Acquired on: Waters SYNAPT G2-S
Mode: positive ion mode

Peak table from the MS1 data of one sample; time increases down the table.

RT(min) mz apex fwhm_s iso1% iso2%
3.35 459.128 4.7e3 5 - -
3.35 273.103 4.6e3 5 11 -
3.35 415.163 3.5e3 3 19 -
3.35 254.097 3.3e3 4 - -
3.35 227.059 3.0e3 5 11 -
3.35 383.165 2.2e3 4 - -
3.35 211.094 1.9e3 5 - -
3.35 233.077 1.8e3 4 - -
3.35 280.152 1.6e3 5 - -
3.35 430.129 1.5e3 3 - -
3.35 241.065 1.1e3 4 - -
3.35 355.171 1.1e3 6 - -
3.35 1132.116 1.1e3 4 175 -
3.35 213.070 9.9e2 5 - -
3.35 219.138 7.5e2 8 - -
3.35 337.158 6.6e2 6 - -
3.35 209.049 6.3e2 5 - -
3.35 423.160 6.3e2 5 - -
3.36 259.076 2.7e3 6 - -
3.36 231.081 1.9e3 6 - -
3.36 195.120 1.4e3 6 - -
3.36 311.182 1.2e3 7 - -
3.36 251.126 8.4e2 6 - -
3.36 185.076 6.0e2 4 - -
3.36 233.117 5.6e2 15 - -
3.36 859.190 5.4e2 7 - -
3.36 319.152 4.7e2 8 - -
3.36 309.167 4.5e2 8 - -
3.36 177.054 3.7e2 17 - -
3.38 197.128 5.0e3 4 - -
3.38 265.141 1.7e3 6 - -
3.38 399.196 1.5e3 3 - -
3.38 287.091 8.4e2 7 - -
3.38 451.193 5.0e2 9 - -
3.40 271.060 1.8e3 8 - -
3.40 207.138 1.5e3 12 17 -
3.40 226.144 1.2e3 4 - -
3.40 295.151 1.1e3 9 - -
3.40 257.096 1.1e3 9 - -
3.40 151.112 8.6e2 5 - -
3.40 223.131 7.0e2 6 - -
3.40 344.151 6.1e2 6 - -
3.40 307.151 4.1e2 12 - -
3.40 265.104 3.9e2 6 - -
3.41 477.101 7.1e2 7 - -
3.41 153.055 4.7e2 5 - -
3.41 123.080 4.7e2 15 - -
3.43 275.092 3.6e3 5 - -
3.43 197.081 2.4e3 4 - -
3.43 293.138 2.2e3 4 - -
3.43 451.123 7.4e2 4 - -
3.43 473.106 6.3e2 4 - -
3.43 137.060 5.9e2 5 - -
3.43 165.055 5.4e2 4 - -
3.43 199.181 5.1e2 9 - -
3.45 130.065 7.2e3 4 - -
3.45 176.070 2.0e3 4 - -
3.45 287.060 1.8e3 3 - -
3.45 197.117 9.7e2 5 - -
3.45 358.219 8.8e2 7 - -
3.45 262.111 6.8e2 6 - -
3.45 165.091 5.3e2 6 - -
3.45 151.075 4.8e2 9 - -
3.47 238.105 4.5e3 4 - -
3.47 141.091 2.4e3 4 - -
3.47 193.086 1.6e3 4 - -
3.47 300.113 1.6e3 4 - -
3.47 198.113 1.0e3 5 - -
3.47 279.120 5.9e2 8 - -
3.47 299.121 5.4e2 6 - -
3.47 201.127 5.2e2 7 - -
3.47 159.117 4.1e2 23 - -
3.48 247.133 1.6e3 5 - -
3.48 508.180 9.4e2 5 - -
3.48 358.223 6.7e2 5 - -
3.48 230.139 5.2e2 5 - -
3.48 321.168 4.6e2 11 - -
3.50 342.054 2.7e3 5 - -
3.53 218.078 6.7e3 5 - -
3.53 234.148 4.6e3 4 - -
3.53 209.117 4.5e3 5 - -
3.53 266.060 4.2e3 5 - -
3.53 233.141 3.0e3 5 - -
3.53 202.105 2.8e3 5 - -
3.53 275.126 2.7e3 5 - -
3.53 106.065 2.6e3 5 - -
3.53 411.161 2.2e3 9 - -
3.53 235.133 2.2e3 5 - -
3.53 172.076 2.2e3 4 - -
3.53 144.081 1.7e3 6 - -
3.53 218.118 1.6e3 5 - -
3.53 234.044 1.4e3 5 - -
3.53 181.085 1.1e3 5 - -
3.53 415.144 7.7e2 8 - -
3.53 147.045 7.4e2 6 - -
3.53 264.125 4.3e2 7 - -
3.55 162.022 2.5e3 3 - -
3.55 195.099 2.5e3 7 - -
3.55 243.081 2.1e3 5 - -
3.55 186.091 1.8e3 5 - -
3.55 541.801 9.3e2 5 - -
3.55 109.101 8.0e2 8 - -
3.55 413.143 6.8e2 9 - -
3.55 205.086 5.2e2 5 - -
3.56 385.182 1.5e3 6 - -
3.56 252.159 9.1e2 4 - -
3.56 285.076 6.3e2 10 - -
3.58 369.190 2.5e3 5 - -
3.58 383.167 2.0e3 4 - -
3.58 256.155 1.4e3 8 - -
3.58 278.137 1.4e3 5 - -
3.58 356.244 1.3e3 4 - -
3.58 603.105 1.1e3 4 - -
3.58 342.227 1.1e3 6 - -
3.58 431.165 8.5e2 5 - -
3.58 105.070 6.7e2 11 - -
3.58 236.168 4.5e2 28 - -
3.60 133.101 7.0e3 5 10 -
3.60 425.154 4.8e3 7 16 -
3.60 193.159 4.7e3 4 - -
3.60 211.169 4.2e3 5 - -
3.60 119.086 3.0e3 5 - -
3.60 387.200 2.3e3 4 - -
3.60 393.210 2.2e3 4 - -
3.60 541.095 1.9e3 5 - -
3.60 471.191 1.7e3 4 - -
3.60 393.149 1.3e3 4 - -
3.60 440.113 1.3e3 4 - -
3.60 135.117 1.2e3 5 - -
3.60 213.078 1.2e3 5 - -
3.60 309.128 1.0e3 6 - -
3.60 471.153 8.0e2 4 - -
3.60 147.117 7.2e2 7 - -
3.60 337.161 6.7e2 22 - -
3.60 335.146 5.4e2 4 - -
3.60 269.137 5.1e2 9 - -
3.60 281.136 4.9e2 5 - -
3.61 425.149 2.3e3 12 33 -
3.61 153.090 1.3e3 4 - -
3.61 369.115 9.8e2 4 - -
3.61 125.096 5.8e2 4 - -
3.61 301.162 5.0e2 5 - -
3.61 374.253 5.0e2 7 - -
3.63 254.139 2.2e3 4 - -
3.63 179.107 1.9e3 5 - -
3.63 461.108 1.9e3 5 - -
3.63 294.131 1.2e3 5 - -
3.63 272.149 9.4e2 4 - -
3.63 308.147 9.3e2 4 - -
3.63 268.154 8.7e2 4 - -
3.63 296.107 8.2e2 4 - -
3.63 207.064 5.3e2 9 - -
3.63 226.143 4.0e2 6 - -
3.65 344.197 1.1e3 4 - -
3.65 253.143 9.4e2 7 - -
3.65 161.096 4.2e2 46 - -
3.67 145.030 1.5e3 22 - -
3.67 385.183 1.2e3 5 - -
3.67 341.218 9.6e2 4 - -
3.67 194.118 7.1e2 6 - -
3.67 345.152 4.8e2 5 - -
3.67 158.096 4.1e2 10 - -
3.68 513.137 8.1e2 4 - -
3.68 208.981 5.5e2 9 - -
3.68 161.060 4.7e2 4 - -
3.70 211.169 1.9e3 4 - -
3.70 387.199 1.4e3 6 - -
3.70 125.986 6.2e2 25 - -
3.70 163.075 5.4e2 8 - -
3.70 137.060 4.7e2 11 - -
3.70 182.118 4.4e2 7 - -
3.70 218.977 3.9e2 20 - -
3.72 372.238 2.7e3 5 25 -
3.72 207.102 1.2e3 6 - -
3.72 295.189 4.2e2 9 - -
3.73 281.150 6.5e3 6 16 -
3.73 253.155 4.8e3 7 - -
3.73 249.146 4.5e3 4 - -
3.73 134.096 2.1e3 4 - -
3.73 239.139 2.0e3 6 - -
3.73 176.107 1.1e3 7 - -
3.73 221.128 9.5e2 4 - -
3.73 265.141 7.6e2 9 - -
3.73 221.118 7.3e2 4 - -
3.73 289.104 3.8e2 11 - -
3.75 287.158 2.3e3 3 - -
3.75 195.100 2.1e3 5 - -
3.75 159.117 1.7e3 6 - -
3.75 148.112 1.5e3 7 - -
3.75 267.120 1.4e3 6 - -
3.75 151.112 1.4e3 6 - -
3.75 372.170 1.2e3 6 - -
3.75 243.081 1.0e3 4 - -
3.75 336.150 9.9e2 5 - -
3.75 297.167 9.8e2 6 - -
3.75 312.139 9.1e2 5 - -
3.75 173.132 5.6e2 8 - -
3.75 237.110 4.7e2 12 - -
3.75 123.080 4.4e2 9 - -
3.75 309.167 4.4e2 15 - -
